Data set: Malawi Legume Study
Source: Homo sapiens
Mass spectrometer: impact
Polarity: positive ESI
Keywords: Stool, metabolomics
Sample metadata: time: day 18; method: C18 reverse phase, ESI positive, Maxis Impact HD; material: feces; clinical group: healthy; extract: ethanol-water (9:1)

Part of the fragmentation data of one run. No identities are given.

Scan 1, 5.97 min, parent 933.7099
[243.0917 55]
[261.1027 78]
[319.1973 106]
[337.2071 516]
[338.2090 115]
[343.2234 64]
[355.2177 1000]
[356.2207 190]
[373.2291 94]
[635.4573 944]
[636.4620 394]
[637.4647 83]

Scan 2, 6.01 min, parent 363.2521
[112.9565 49]
[124.0781 56]
[159.0370 49]
[162.9192 59]
[195.1417 59]
[198.9707 47]
[214.0255 49]
[254.0797 54]
[258.0380 78]
[265.1414 47]
[290.8671 47]
[294.1209 64]
[310.6917 51]
[312.2056 39]
[330.0916 47]
[330.7359 51]
[331.2483 54]
[338.6533 74]
[341.2355 64]
[343.0957 59]
[346.2135 47]
[353.1047 69]
[361.1819 120]
[363.2522 1000]

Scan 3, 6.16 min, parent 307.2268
[93.0221 64]
[104.1067 161]
[121.0650 110]
[136.9309 204]
[167.1492 96]
[168.0138 121]
[172.9487 72]
[175.1388 62]
[180.9553 59]
[184.0756 131]
[192.9529 48]
[198.9671 51]
[200.8610 43]
[266.1628 70]
[275.1577 102]
[277.0955 72]
[277.1560 228]
[277.8875 64]
[279.2267 75]
[295.1343 59]
[297.1753 51]
[307.2247 1000]

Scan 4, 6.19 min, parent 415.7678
[104.1037 95]
[105.1080 118]
[115.0775 91]
[125.0024 88]
[154.9418 98]
[166.0635 85]
[167.0515 134]
[184.0697 320]
[205.0336 82]
[247.1153 82]
[279.1237 82]
[296.1361 91]
[302.8884 98]
[336.1940 252]
[338.2266 111]
[339.6629 85]
[353.2003 765]
[353.3380 111]
[354.2038 239]
[363.1893 95]
[371.2125 863]
[372.2156 121]
[373.2284 82]
[374.1759 82]
[398.3412 134]
[401.2453 85]
[413.3607 121]
[415.7655 1000]

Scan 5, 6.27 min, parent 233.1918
[102.9964 65]
[118.0025 100]
[132.9270 87]
[146.0356 75]
[149.0057 134]
[159.1163 65]
[167.9487 78]
[168.9397 59]
[178.0621 65]
[189.0462 53]
[192.1151 50]
[197.0334 62]
[198.1147 100]
[203.0603 62]
[209.1347 59]
[217.1561 212]
[218.1538 53]
[227.0834 62]
[231.0935 72]
[233.1932 1000]

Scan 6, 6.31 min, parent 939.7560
[321.2122 93]
[339.2225 439]
[340.2267 81]
[345.2393 87]
[357.2336 485]
[358.2362 119]
[375.2436 224]
[639.4899 1000]
[640.4922 385]
[641.4960 104]

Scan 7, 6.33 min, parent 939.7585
[321.2156 43]
[339.2234 252]
[340.2281 71]
[357.2344 269]
[358.2399 81]
[375.2418 142]
[639.4893 1000]
[640.4958 312]
[641.4901 72]

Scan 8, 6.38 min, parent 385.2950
[103.0396 34]
[111.0795 30]
[117.0735 34]
[145.1045 30]
[148.0568 29]
[151.1424 35]
[163.1326 29]
[165.1665 32]
[177.1512 37]
[197.0833 66]
[197.1159 30]
[208.0746 35]
[211.1841 30]
[222.9700 39]
[233.1168 33]
[236.1376 32]
[265.8586 30]
[273.2274 35]
[293.2897 49]
[325.6595 33]
[326.2456 30]
[332.7355 45]
[337.2202 38]
[339.2415 38]
[361.2294 32]
[367.3402 44]
[383.2982 38]
[385.2971 1000]

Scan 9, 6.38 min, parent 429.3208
[112.0853 55]
[144.1007 42]
[182.0495 48]
[227.1307 42]
[261.2275 55]
[317.1792 61]
[319.1942 63]
[321.1999 42]
[335.1774 81]
[355.0829 55]
[367.2072 40]
[372.2248 79]
[372.7419 48]
[375.2453 69]
[386.6577 55]
[387.1975 44]
[389.1772 51]
[391.1857 40]
[393.2233 55]
[401.2532 65]
[407.2467 40]
[410.3287 55]
[415.3120 51]
[426.3638 127]
[427.1606 42]
[427.2123 101]
[427.3603 214]
[429.3213 1000]

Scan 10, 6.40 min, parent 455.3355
[95.0805 53]
[155.0123 68]
[173.1354 44]
[179.1150 47]
[216.0074 53]
[265.1386 49]
[285.2390 59]
[289.0064 57]
[297.1410 55]
[299.2250 51]
[311.1949 51]
[313.0996 66]
[313.2769 589]
[314.2800 237]
[393.2533 51]
[394.1144 68]
[412.2588 68]
[414.0709 66]
[424.1309 59]
[428.8813 70]
[430.1117 47]
[432.5266 49]
[436.2859 83]
[437.2730 61]
[452.3037 123]
[453.2521 59]
[453.2921 136]
[455.3312 1000]

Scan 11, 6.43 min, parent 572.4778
[97.1016 48]
[155.0134 87]
[239.2370 50]
[313.2751 1000]
[314.2824 136]
[315.2896 48]
[335.0793 42]
[496.7065 41]
[555.2938 224]
[556.3066 50]
[572.4719 388]

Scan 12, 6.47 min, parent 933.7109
[337.2068 135]
[343.2243 357]
[355.2187 548]
[356.2209 106]
[373.2286 309]
[374.2314 51]
[635.4589 1000]
[636.4616 371]
[637.4646 90]

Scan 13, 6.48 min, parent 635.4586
[199.1016 48]
[337.1057 232]
[337.2115 203]
[338.2117 60]
[343.2299 66]
[355.2173 1000]
[356.2216 265]
[373.2270 587]
[374.2296 184]
[635.4567 967]

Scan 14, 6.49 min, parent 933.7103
[337.2074 99]
[343.2243 311]
[355.2181 457]
[356.2204 76]
[373.2292 303]
[374.2306 57]
[635.4587 1000]
[636.4612 394]
[637.4659 78]

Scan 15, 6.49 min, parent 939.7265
[343.2241 1000]
[344.2288 159]
[356.2187 46]
[636.4571 45]
[637.4655 51]
[641.4744 238]
[642.4786 117]

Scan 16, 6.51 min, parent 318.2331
[81.0674 161]
[83.0271 203]
[83.0834 126]
[97.1032 196]
[105.0725 189]
[133.1032 217]
[137.0742 182]
[141.1273 1000]
[165.1616 140]
[169.1928 175]
[171.1686 203]
[180.9515 140]
[183.1740 245]
[209.1237 273]
[227.1063 203]
[241.1140 147]
[246.2359 175]
[253.2383 161]
[257.0689 161]
[259.9512 154]
[272.1839 126]
[274.8495 182]
[281.2416 252]
[285.8085 322]
[293.0695 168]
[299.2617 727]
[300.2664 210]
[305.6833 154]

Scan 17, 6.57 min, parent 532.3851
[80.9480 1000]
[120.9676 725]
[124.9996 700]
[165.0906 575]
[175.0143 550]
[180.1057 650]
[191.1352 800]
[193.0104 525]
[198.0265 600]
[213.9615 550]
[226.9375 725]
[240.1386 575]
[242.0310 600]
[277.1977 600]
[297.0678 575]
[317.9349 600]
[339.2299 575]
[346.2178 750]
[409.2039 575]
[411.1726 550]
[415.0249 575]
[430.0564 675]
[453.2019 600]
[456.3682 650]
[458.0333 600]
[504.0200 625]
[518.3541 775]
[519.6628 875]

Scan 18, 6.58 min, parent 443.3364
[90.9769 38]
[114.1070 40]
[115.0554 45]
[120.0765 49]
[123.1160 61]
[125.1377 36]
[151.0794 38]
[165.0898 110]
[175.1556 42]
[182.0832 51]
[185.1201 31]
[214.1621 58]
[233.0734 36]
[263.2418 40]
[281.1295 33]
[287.2420 36]
[301.2096 34]
[319.1029 34]
[387.1227 52]
[397.4190 34]
[399.2549 34]
[409.2278 43]
[430.7488 40]
[440.3703 38]
[441.0038 38]
[441.2608 79]
[441.3385 108]
[443.3363 1000]

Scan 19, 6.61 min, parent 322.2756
[83.0819 42]
[104.1068 38]
[117.9896 48]
[141.0055 45]
[154.9485 41]
[159.1219 26]
[180.0922 47]
[191.0507 29]
[193.8020 26]
[216.2760 42]
[239.1048 38]
[247.2399 35]
[259.1318 44]
[274.8999 66]
[276.8731 26]
[280.1163 50]
[292.9490 36]
[296.9744 27]
[301.0874 38]
[315.2103 38]
[322.2719 1000]

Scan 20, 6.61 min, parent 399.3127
[85.0308 77]
[115.9653 40]
[118.9204 31]
[118.9606 42]
[121.1036 27]
[164.9459 34]
[168.9453 39]
[190.0649 47]
[196.0312 27]
[202.9504 34]
[233.1901 32]
[234.1390 55]
[270.9190 34]
[292.1844 45]
[295.2599 37]
[308.2240 48]
[331.3543 56]
[347.2721 40]
[352.2701 29]
[355.2218 55]
[357.7033 32]
[358.9449 56]
[365.3373 40]
[375.2038 43]
[397.1856 72]
[397.2525 69]
[397.3266 40]
[399.3102 1000]

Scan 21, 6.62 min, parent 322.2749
[81.0660 49]
[223.0958 63]
[303.2429 44]
[322.2711 1000]

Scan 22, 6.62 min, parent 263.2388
[82.0740 75]
[85.1005 69]
[95.0858 163]
[99.1131 117]
[107.0841 149]
[109.1020 80]
[121.1031 59]
[123.1222 101]
[134.9173 80]
[135.1175 59]
[151.1526 67]
[152.1116 109]
[161.1299 51]
[163.1496 61]
[165.1634 107]
[180.1544 53]
[217.9940 96]
[245.2262 104]
[246.2314 85]
[246.2481 96]
[247.2011 64]
[249.2600 67]
[256.9883 48]
[261.1164 59]
[263.2398 1000]

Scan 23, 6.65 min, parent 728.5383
[206.1266 40]
[243.1454 85]
[337.2072 114]
[374.2611 553]
[374.7617 254]
[375.2638 75]
[377.2685 1000]
[378.2707 140]
[551.3986 170]
[551.9015 121]
[552.4022 46]

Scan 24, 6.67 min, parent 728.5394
[184.0747 45]
[243.1437 55]
[337.2064 118]
[374.2606 472]
[374.7622 256]
[375.2644 42]
[377.2687 1000]
[378.2727 161]
[551.3989 161]
[551.9042 96]
[552.3951 41]

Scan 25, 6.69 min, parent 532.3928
[81.0686 58]
[120.0985 42]
[136.9271 46]
[144.1019 44]
[155.0102 74]
[198.9804 50]
[212.0782 42]
[213.1238 54]
[274.0907 46]
[287.1333 56]
[288.1035 50]
[345.2609 48]
[349.1871 80]
[352.2685 46]
[354.1830 48]
[355.2148 80]
[365.0761 84]
[370.2245 64]
[376.7549 54]
[393.2322 72]
[429.2172 78]
[466.7212 44]
[489.7535 64]
[496.7532 80]
[529.3323 56]
[530.3380 88]
[530.4671 44]
[532.3925 1000]

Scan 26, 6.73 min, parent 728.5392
[337.2070 109]
[374.2608 462]
[374.7619 219]
[375.2635 47]
[377.2686 1000]
[378.2723 159]
[551.3995 202]
[551.9026 147]
[552.4038 66]

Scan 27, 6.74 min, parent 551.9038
[131.0017 45]
[197.1221 49]
[206.1273 49]
[319.1957 43]
[337.2064 147]
[374.2611 1000]
[374.7610 417]
[375.2634 100]
[375.7604 40]

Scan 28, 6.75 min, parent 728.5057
[337.2077 60]
[374.2603 361]
[374.7634 177]
[375.2633 51]
[377.2687 1000]
[378.2724 149]
[551.3992 174]
[551.9031 140]
[552.4068 48]

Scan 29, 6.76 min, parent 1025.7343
[286.9993 53]
[308.8865 71]
[312.6712 67]
[317.1773 357]
[319.1945 120]
[335.1917 408]
[336.1881 124]
[337.2030 429]
[337.2474 98]
[338.2229 82]
[355.2314 59]
[377.2778 67]
[389.6519 61]
[393.2344 106]
[408.1248 67]
[436.2594 57]
[613.1082 57]
[669.3618 71]
[670.0861 59]
[671.3943 84]
[671.4581 1000]
[671.5829 96]
[672.4644 308]
[673.4562 116]
[937.8448 59]
[990.0907 69]
[995.2421 59]
[1023.6387 59]

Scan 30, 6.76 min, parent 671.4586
[139.0768 63]
[164.0078 120]
[187.0836 90]
[199.0629 84]
[204.0364 105]
[263.2541 102]
[285.1219 108]
[291.9426 99]
[297.1344 87]
[317.1423 69]
[317.1827 608]
[318.1869 166]
[319.1972 268]
[332.9745 96]
[335.1880 946]
[336.1940 265]
[337.1296 87]
[337.2029 756]
[338.2061 66]
[339.2432 66]
[355.2043 90]
[377.2281 105]
[393.2333 148]
[443.7303 72]
[495.2681 69]
[577.2515 87]
[644.4154 84]
[671.4568 1000]
